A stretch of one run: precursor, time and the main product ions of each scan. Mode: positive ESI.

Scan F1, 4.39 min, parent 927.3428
below 5%:
413.200
5-30%:
181.074, 183.091, 229.111, 251.093, 269.107, 476.158
above 30% of base peak:
411.196, 412.199, 475.157

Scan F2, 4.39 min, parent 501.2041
5-30%:
131.097, 136.087, 142.081, 162.034, 172.057, 173.066, 174.070, 187.962, 200.086, 203.074, 216.084, 218.115, 219.129, 227.096, 247.118, 260.116, 349.834, 419.203, 480.667
above 30% of base peak:
217.115, 245.104, 246.109

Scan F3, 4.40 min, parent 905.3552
5-30%:
160.089, 167.147, 173.079, 196.251, 199.010, 200.089, 203.145, 204.142, 229.113, 267.097, 268.091, 332.941, 411.183, 455.192, 457.201, 685.233, 705.211
above 30% of base peak:
159.092, 202.135, 266.096, 453.174, 454.181

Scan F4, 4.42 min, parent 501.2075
above 30% of base peak:
140.147, 142.083, 172.059, 202.133, 210.916, 216.078, 217.105, 221.054, 230.933, 233.073, 246.109, 266.826, 294.158, 304.911, 305.043, 319.960, 321.985, 371.247, 403.975, 404.851, 441.143, 441.189

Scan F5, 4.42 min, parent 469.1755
5-30%:
107.990, 129.988, 146.078, 159.128, 160.098, 171.093, 174.112, 188.088, 189.094, 190.061, 194.779, 200.084, 218.130, 219.113, 228.104, 245.117, 247.009, 282.089, 310.055, 341.247
above 30% of base peak:
145.075, 159.092

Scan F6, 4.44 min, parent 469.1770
5-30%:
108.083, 117.060, 132.065, 145.100, 148.050, 160.094, 173.126, 174.104, 185.051, 200.118, 201.130, 217.124, 243.084, 246.106, 321.178, 427.172, 443.159
above 30% of base peak:
145.073, 159.090, 173.107, 215.099, 282.082

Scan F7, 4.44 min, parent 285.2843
5-30%:
136.022, 171.019, 184.107, 198.931, 224.142, 228.143
above 30% of base peak:
116.927, 137.026, 140.060, 145.074, 155.062, 155.925, 165.991, 173.045, 174.906, 200.005, 210.041, 225.058, 226.050, 252.172, 283.081

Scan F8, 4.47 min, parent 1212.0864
5-30%:
236.158, 292.069, 292.277, 293.066, 368.859, 395.009, 475.167, 502.812, 533.186, 544.695, 559.153, 611.958, 674.863, 675.039, 675.768, 738.014, 805.464, 811.411, 930.969, 1023.065, 1115.812
above 30% of base peak:
291.061

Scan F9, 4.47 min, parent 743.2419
5-30%:
346.036, 412.205, 445.997, 476.148, 550.279
above 30% of base peak:
80.920, 221.166, 229.110, 251.092, 269.081, 291.056, 342.996, 343.055, 370.033, 388.034, 411.196, 414.884, 435.045, 475.159, 576.811, 653.876, 656.021

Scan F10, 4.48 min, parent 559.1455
below 5%:
56.051, 57.061, 100.037, 115.096, 137.061, 154.015, 172.028, 172.171, 181.034, 219.081, 243.152, 246.962, 265.044, 269.088, 281.066, 298.070, 321.086, 369.753
5-30%:
288.054, 290.140, 292.065
above 30% of base peak:
291.062

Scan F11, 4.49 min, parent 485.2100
5-30%:
116.106, 145.078, 148.056, 149.061, 157.076, 159.092, 160.059, 172.093, 173.100, 202.134, 212.077, 219.258, 231.117, 259.084, 259.109, 260.102, 266.095, 420.192
above 30% of base peak:
200.088, 201.094, 229.114, 261.138

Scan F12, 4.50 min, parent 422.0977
5-30%:
141.070, 143.013, 154.094, 156.102, 172.024, 181.034, 183.080, 239.070, 262.965, 263.226, 267.068, 268.068, 281.056, 290.054, 295.764, 297.052, 311.035, 345.033, 387.180, 407.266
above 30% of base peak:
288.053, 289.056

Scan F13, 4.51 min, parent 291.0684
5-30%:
248.896
above 30% of base peak:
142.017, 155.029, 156.016, 160.030, 160.131, 163.020, 164.020, 166.022, 173.026, 181.031, 188.987, 202.108, 241.089, 276.146, 284.070, 289.053

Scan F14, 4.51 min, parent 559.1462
below 5%:
290.052, 292.025, 293.066
5-30%:
288.051, 289.058, 292.065
above 30% of base peak:
291.063

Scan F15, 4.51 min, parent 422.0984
5-30%:
105.967, 154.020, 163.020, 172.028, 181.032, 182.033, 225.001, 251.121, 252.041, 266.033, 266.728, 280.039, 283.035, 289.055, 289.127, 290.062, 297.059, 311.029, 371.014, 389.011, 390.303
above 30% of base peak:
288.053

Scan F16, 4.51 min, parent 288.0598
above 30% of base peak:
76.021, 120.888, 133.009, 134.065, 142.011, 152.011, 154.020, 163.022, 172.024, 173.013, 175.015, 175.035, 181.029, 182.039, 225.025, 225.052, 226.212, 239.080, 253.042, 267.071, 280.172, 283.019

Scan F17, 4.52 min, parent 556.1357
below 5%:
181.032, 281.053, 288.153
5-30%:
292.064, 297.063
above 30% of base peak:
288.052, 291.063

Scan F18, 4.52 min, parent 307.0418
5-30%:
128.064, 129.036, 135.021, 148.105, 151.024, 161.016, 231.014, 238.055, 253.064, 265.008, 266.011, 269.080, 280.039, 282.011, 283.061, 289.046
above 30% of base peak:
172.027, 181.032, 266.046, 268.056, 288.058, 297.059

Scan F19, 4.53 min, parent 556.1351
below 5%:
101.949, 125.989, 135.014, 141.025, 148.059, 163.013, 166.924, 265.018, 277.112, 287.175, 290.235, 371.018
5-30%:
288.054, 289.046, 292.067, 297.062
above 30% of base peak:
291.063

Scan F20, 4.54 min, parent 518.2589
5-30%:
66.011, 96.045, 185.011, 195.995, 212.982, 216.761, 249.100, 249.157, 250.125, 251.184, 269.071, 289.168, 292.069, 307.953, 312.954, 318.925, 320.053, 357.996, 438.189, 453.956
above 30% of base peak:
250.177, 291.059

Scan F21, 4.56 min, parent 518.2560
5-30%:
193.066, 215.988, 229.031, 241.077, 242.984, 265.022, 266.147, 267.841, 279.107, 291.061, 292.083, 310.883, 311.750, 327.977, 341.056, 359.961
above 30% of base peak:
130.897, 157.078, 250.180, 251.127, 251.184, 516.290

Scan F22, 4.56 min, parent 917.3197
above 30% of base peak:
149.027, 173.108, 174.111, 202.133, 211.952, 220.971, 250.172, 275.917, 321.935, 449.139, 450.151, 451.157, 519.674, 523.952, 559.745, 565.956, 657.966, 676.007, 677.974, 790.002, 791.004, 809.360

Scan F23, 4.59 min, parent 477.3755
5-30%:
109.087, 143.065, 154.995, 161.097, 193.066, 208.938, 247.156, 250.107, 251.129, 252.128, 252.831, 308.854, 327.941, 396.089, 403.799, 419.168, 439.001, 461.287
above 30% of base peak:
249.924, 250.178, 251.179, 271.994

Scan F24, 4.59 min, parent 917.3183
5-30%:
87.917, 96.858, 148.083, 238.965, 241.086, 246.119, 249.925, 256.971, 259.936, 293.005, 348.937, 405.725, 450.145, 454.927, 679.985, 790.005
above 30% of base peak:
145.072, 173.107, 174.113, 433.953, 449.151, 677.976

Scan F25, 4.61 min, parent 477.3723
5-30%:
63.908, 97.069, 110.058, 133.106, 147.116, 154.082, 159.088, 176.872, 182.822, 240.139, 249.111, 251.178, 252.131, 252.183, 324.146, 327.221, 346.017, 414.151, 432.263, 462.266, 475.320
above 30% of base peak:
250.176

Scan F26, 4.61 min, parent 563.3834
above 30% of base peak:
116.072, 208.105, 215.128, 225.147, 242.842, 251.118, 269.130, 302.123, 311.877, 337.095, 346.380, 363.720, 406.431, 423.060, 443.357, 453.888, 458.065, 458.521, 468.535, 469.337, 490.874, 512.359

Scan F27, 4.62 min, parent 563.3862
above 30% of base peak:
145.084, 183.115, 184.027, 201.125, 284.177, 296.120, 323.774, 340.127, 340.218, 354.102, 378.457, 393.318, 433.208, 435.718, 440.663, 441.035, 447.003, 451.106, 472.892, 523.342, 533.825, 538.106

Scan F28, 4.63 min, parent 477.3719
5-30%:
90.031, 95.083, 147.095, 171.076, 198.113, 200.081, 201.043, 202.994, 207.090, 223.112, 233.128, 242.163, 247.097, 251.174, 252.187, 258.143, 263.113, 299.180, 302.162, 309.005, 324.132
above 30% of base peak:
250.178

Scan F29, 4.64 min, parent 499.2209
above 30% of base peak:
89.912, 105.069, 162.031, 166.122, 193.086, 200.079, 230.105, 232.038, 242.913, 250.184, 258.165, 267.148, 269.195, 272.149, 275.160, 301.989, 331.204, 357.210, 372.833, 379.845, 382.989, 395.009

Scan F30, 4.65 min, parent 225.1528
5-30%:
95.088, 97.065, 100.989, 111.043, 117.071, 136.015, 137.061, 156.090, 174.101, 185.113, 191.003, 192.105
above 30% of base peak:
109.110, 129.075, 156.080, 167.075, 170.104, 171.108, 177.089, 195.100, 210.122, 225.154

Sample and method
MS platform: maXis
Study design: A library of known pharmacologically active compounds was pooled by plate row and analysed by LC-MS/MS to build reference spectra for a spectral library. Each run holds a pool of compounds from one library stock plate, with no biological comparison.
Run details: extract: methanol; run type: standard; dose: 10 µM
Data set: NIH Pharmacologically Active Library
